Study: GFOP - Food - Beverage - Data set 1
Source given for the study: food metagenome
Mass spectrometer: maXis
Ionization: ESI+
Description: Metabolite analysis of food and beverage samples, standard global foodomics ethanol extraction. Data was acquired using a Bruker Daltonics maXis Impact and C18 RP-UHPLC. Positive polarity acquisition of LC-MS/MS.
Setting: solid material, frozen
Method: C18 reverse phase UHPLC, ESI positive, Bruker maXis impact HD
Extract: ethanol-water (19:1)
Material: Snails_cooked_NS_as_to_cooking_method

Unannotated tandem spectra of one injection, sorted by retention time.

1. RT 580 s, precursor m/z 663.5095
m/z|abundance [%]
522.4880|100
504.4780|76
250.2536|64
523.4901|31
505.4805|29
296.2596|12
236.2378|12
251.2562|10
524.4979|7
506.4828|6
184.0749|5
474.4681|4
602.4518|4
278.2488|4
501.4929|4
237.2401|3
280.2584|3
519.5013|3

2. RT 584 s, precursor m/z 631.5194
m/z|abundance [%]
492.4778|100
474.4665|77
494.4933|38
493.4806|33
236.2374|32
475.4703|25
280.2634|21
140.0470|9
476.4792|6
495.4934|5
281.2695|4
135.1175|3
256.2635|3
121.1029|3
237.2396|3
107.0860|2
219.2131|2
149.1297|2

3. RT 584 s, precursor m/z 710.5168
m/z|abundance [%]
710.5190|100
554.5179|3
707.4805|3
184.0754|2
707.4390|2

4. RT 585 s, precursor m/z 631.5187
m/z|abundance [%]
492.4782|100
474.4678|74
494.4933|50
236.2365|35
493.4800|31
475.4694|25
280.2645|19
495.4974|9
140.0472|7
237.2408|6
476.4756|6
281.2661|6
256.2661|4
121.1012|3
95.0870|2
135.1164|2
572.4404|2
494.4144|2

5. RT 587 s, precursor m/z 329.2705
m/z|abundance [%]
184.0730|100
236.2365|65
124.9991|26
237.2408|11
86.0989|8
185.0779|7
256.2577|5
149.0612|4
184.0257|3
186.0838|3

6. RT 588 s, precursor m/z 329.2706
m/z|abundance [%]
184.0734|100
236.2362|69
125.0002|22
237.2395|10
86.0967|5
82.0662|3
256.2617|3
327.3474|3
149.0566|3
185.0789|3
240.8741|2

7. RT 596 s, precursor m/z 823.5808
m/z|abundance [%]
520.5090|100
521.5129|43
502.4979|29
184.0736|20
220.0368|19
503.5018|12
304.0787|11
286.0703|9
268.0583|9
522.5142|8
188.0911|7
264.2701|5
823.5903|4
280.2666|4
250.0482|3
206.1015|3
305.0803|2
504.5077|2

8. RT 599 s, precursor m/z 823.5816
m/z|abundance [%]
520.5087|100
184.0724|44
521.5128|38
502.4997|36
220.0374|19
503.4993|14
268.0583|10
304.0779|9
286.0664|7
522.5153|7
188.0915|6
280.2661|5
264.2701|4
206.1004|4
577.5150|4
185.0739|4
549.4868|3
806.5712|3

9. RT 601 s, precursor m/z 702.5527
m/z|abundance [%]
250.2536|100
184.0728|52
504.4780|45
236.2368|28
522.4872|23
238.2535|20
251.2561|18
268.2629|16
505.4803|15
492.4795|12
684.5464|10
523.4935|9
224.2385|8
254.2469|7
237.2410|6
506.4911|6
239.2557|5
493.4817|4

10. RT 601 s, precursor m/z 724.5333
m/z|abundance [%]
724.5341|100
184.0731|7
722.5345|3
506.4931|3

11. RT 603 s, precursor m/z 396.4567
m/z|abundance [%]
396.4578|100
184.0683|12
264.2666|6

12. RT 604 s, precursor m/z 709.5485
m/z|abundance [%]
568.5302|100
569.5343|37
184.0729|34
314.3054|9
296.2948|8
274.2529|8
300.2895|8
570.5380|7
550.5171|5
692.5453|5
256.2648|4
185.0759|4
257.2257|4
315.3117|4
282.2779|4
530.4901|3
352.3232|3
531.4969|3

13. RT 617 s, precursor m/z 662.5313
m/z|abundance [%]
520.5092|100
502.4992|72
264.2689|70
521.5126|37
503.5023|25
280.2639|18
265.2719|13
184.0735|7
522.5173|6
504.5063|6
600.4782|5
643.5184|5
281.2668|4
506.4931|3
256.2626|3
135.1157|2
121.1022|2
601.4813|2

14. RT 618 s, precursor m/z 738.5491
m/z|abundance [%]
738.5483|100
184.0739|17
520.5074|1
264.2643|1

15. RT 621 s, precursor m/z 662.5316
m/z|abundance [%]
520.5099|100
502.4988|72
264.2689|67
521.5131|37
503.5027|26
280.2632|17
265.2719|14
522.5154|7
600.4755|6
643.5172|5
504.5039|5
281.2667|3
184.0716|2
135.1156|2
601.4813|2
121.1014|2
256.2618|2
97.1011|2

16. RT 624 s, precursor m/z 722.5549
m/z|abundance [%]
722.5544|100
184.0731|8

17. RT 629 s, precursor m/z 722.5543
m/z|abundance [%]
722.5538|100
184.0739|3
539.5341|1

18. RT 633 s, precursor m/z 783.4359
m/z|abundance [%]
184.0736|100
747.4111|17
729.4020|12
748.4158|12
491.1705|11
245.9230|10
228.9198|9
688.3800|9
264.2632|7
229.9276|7
626.4263|7
765.4366|7
627.4235|6
227.9141|5
247.9418|5
730.4236|5
185.0753|4
520.5151|4

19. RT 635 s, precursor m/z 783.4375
m/z|abundance [%]
184.0730|100
729.4006|14
747.4146|12
748.4102|12
229.9288|12
626.4205|8
227.9135|8
627.4250|8
688.3806|7
491.1777|7
264.2681|6
228.9215|6
387.2892|6
730.4185|6
706.3951|6
185.0768|5
247.9393|5
765.4306|5

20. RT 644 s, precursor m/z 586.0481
m/z|abundance [%]
236.2372|100
558.0173|40
254.2460|15
224.2368|15
586.0532|14
237.2393|13
455.9871|11
559.0123|5
475.9911|4

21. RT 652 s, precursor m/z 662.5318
m/z|abundance [%]
520.5105|100
502.5000|77
264.2682|60
521.5127|35
503.5020|24
280.2630|16
265.2722|10
522.5158|6
504.5049|6
643.5189|5
600.4771|4
281.2690|4
236.2400|3
247.2452|3
644.5192|2
250.2538|2
601.4785|2
95.0840|2

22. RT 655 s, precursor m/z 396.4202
m/z|abundance [%]
396.4206|100
144.1376|26

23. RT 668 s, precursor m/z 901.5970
m/z|abundance [%]
901.5983|100
575.5093|7
533.3278|6
475.2917|5
417.2413|5
550.4923|4
649.4242|4
650.4073|4
200.1195|4
576.5090|3
899.6267|3
287.1820|3
551.5047|3
87.0427|3
577.5119|3
899.1141|3
881.5757|2

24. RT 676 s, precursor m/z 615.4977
m/z|abundance [%]
615.4969|100
317.2031|2

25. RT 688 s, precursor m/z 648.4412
m/z|abundance [%]
648.4406|100
417.2467|5
632.4261|5
632.7571|5
337.1082|4
452.2817|4

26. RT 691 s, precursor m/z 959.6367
m/z|abundance [%]
959.6383|100
87.0440|6
765.5066|6
649.4226|5
957.6658|5
591.3725|5
707.4563|4
881.6108|4
533.3292|4
881.5670|4
417.2454|4

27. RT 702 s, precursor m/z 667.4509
m/z|abundance [%]
667.4475|100
652.1175|7
665.4808|7
652.4376|6
591.3770|5
651.7739|5
452.2820|5
583.9045|5
117.0891|5
394.2365|5

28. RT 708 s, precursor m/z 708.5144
m/z|abundance [%]
663.4537|100
607.3916|91
551.3282|89
495.2662|65
608.3941|48
664.4565|46
552.3325|31
496.2715|21
665.4602|12
439.2112|10
708.5140|9
609.4001|9
553.3376|8
440.2124|3
552.2534|3
706.1254|3

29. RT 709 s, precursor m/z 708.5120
m/z|abundance [%]
607.3909|100
663.4545|93
551.3293|86
495.2672|62
608.3948|43
664.4572|41
552.3337|37
496.2698|19
439.2022|9
665.4603|9
609.3999|8
553.3345|6
708.5190|6
497.2807|3
440.2088|2
666.4647|2
663.3224|1
664.3597|1

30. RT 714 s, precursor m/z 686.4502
m/z|abundance [%]
686.4490|100
671.1146|8
670.7856|6
423.2640|5
683.9542|5
683.5174|4
452.7882|4

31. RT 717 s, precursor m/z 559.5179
m/z|abundance [%]
559.5184|100
559.3889|3

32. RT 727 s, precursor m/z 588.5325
m/z|abundance [%]
588.5321|100
587.5482|6

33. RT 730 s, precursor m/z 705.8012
m/z|abundance [%]
705.7988|100
649.4083|6
394.2411|4

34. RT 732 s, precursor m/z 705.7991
m/z|abundance [%]
705.8011|100
690.4590|6
481.3065|6
690.1211|5

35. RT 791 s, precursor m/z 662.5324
m/z|abundance [%]
520.5093|100
502.4985|77
264.2688|74
521.5120|38
503.5020|26
280.2636|20
265.2719|13
522.5157|7
600.4750|6
643.5192|5
504.5052|5
281.2653|4
250.2529|3
601.4803|3
135.1168|3
256.2617|2
121.1004|2
247.2435|2
